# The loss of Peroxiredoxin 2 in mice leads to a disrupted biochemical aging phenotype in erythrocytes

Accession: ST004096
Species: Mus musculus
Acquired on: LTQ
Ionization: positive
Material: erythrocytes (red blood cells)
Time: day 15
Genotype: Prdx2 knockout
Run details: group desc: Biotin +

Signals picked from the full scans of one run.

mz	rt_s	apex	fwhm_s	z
809.6	332	2.0e4	4	-
561.7	332	1.9e4	2	-
710.6	332	1.9e4	4	-
845.8	332	1.9e4	3	-
294.2	332	1.7e4	5	-
588.1	332	1.7e4	3	-
658.2	332	1.3e4	3	-
816.5	333	6.5e4	2	-
378.4	333	6.1e4	3	-
817.5	333	6.1e4	2	1
392.1	333	5.9e4	19	-
327.3	333	4.9e4	8	-
337.2	333	4.7e4	6	-
412.4	333	4.2e4	2	-
747.6	333	3.8e4	5	-
772.6	333	3.4e4	2	-
804.4	333	3.4e4	4	-
795.5	333	3.2e4	4	-
820.7	333	3.2e4	4	1
873.5	333	3.1e4	3	-
556.4	333	3.0e4	3	-
872.4	333	2.9e4	2	-
628.1	333	2.7e4	4	-
621.4	333	2.5e4	2	-
798.5	333	2.4e4	5	-
347.2	333	2.3e4	3	-
863.0	333	2.2e4	2	-
864.4	333	2.1e4	4	-
802.7	333	1.9e4	3	-
884.5	333	1.9e4	4	-
616.4	333	1.8e4	4	-
576.4	333	1.7e4	3	-
894.1	333	1.7e4	3	-
606.3	333	1.6e4	4	-
801.6	333	1.5e4	3	-
904.9	333	1.3e4	6	-
468.2	333	7.1e4	2	-
463.4	333	7.1e4	2	-
828.4	333	6.8e4	2	-
413.3	333	6.8e4	3	-
512.3	333	5.5e4	2	-
335.2	333	5.2e4	3	-
473.5	333	4.9e4	2	1
647.5	333	4.4e4	6	-
837.5	333	4.1e4	2	-
586.2	333	3.4e4	7	-
728.5	333	2.9e4	4	-
514.3	333	2.8e4	3	-
699.2	333	2.7e4	5	1
906.0	333	2.4e4	4	-
637.7	333	2.2e4	5	-
507.4	333	1.9e4	5	-
632.3	333	1.8e4	3	-
615.8	333	1.7e4	3	-
701.9	333	1.7e4	5	-
191.1	333	1.6e4	7	-
839.9	333	1.6e4	4	-
739.4	333	1.5e4	4	-
749.5	333	1.3e4	6	-
591.5	333	1.2e4	2	-
825.3	333	6.7e4	3	1
424.3	333	6.0e4	3	-
339.2	333	5.9e4	2	-
366.2	333	4.8e4	5	-
622.2	333	4.1e4	11	-
698.2	333	3.2e4	8	-
244.2	333	3.1e4	3	-
775.5	333	2.3e4	2	-
183.2	333	2.3e4	8	-
851.5	333	2.2e4	4	-
904.3	333	2.1e4	2	-
763.5	333	1.8e4	4	-
406.3	333	1.5e4	5	-
190.2	333	1.5e4	4	-
364.3	333	1.4e4	4	-
593.6	333	1.3e4	2	-
261.2	333	1.3e4	3	-
188.1	334	1.9e4	3	-
213.1	334	1.8e4	11	-
618.7	334	1.6e4	2	-
281.2	334	1.6e4	6	-
655.2	334	1.2e4	2	-
541.4	334	1.2e4	2	-
558.2	334	2.8e4	2	-
439.3	334	2.0e4	2	-
178.2	334	1.5e4	4	-
400.2	334	1.3e4	4	-
254.3	334	1.3e4	2	-
179.2	334	1.1e4	9	-
317.1	334	1.1e4	4	-
863.8	334	1.0e4	4	-
506.2	335	4.2e4	2	-
508.2	335	2.1e4	4	-
399.5	335	1.9e4	3	-
656.5	335	1.4e4	2	-
868.5	335	1.2e4	2	-
695.6	335	2.5e4	5	-
260.1	335	7.1e3	4	-
693.7	335	3.0e4	2	-
164.3	335	2.8e4	6	-
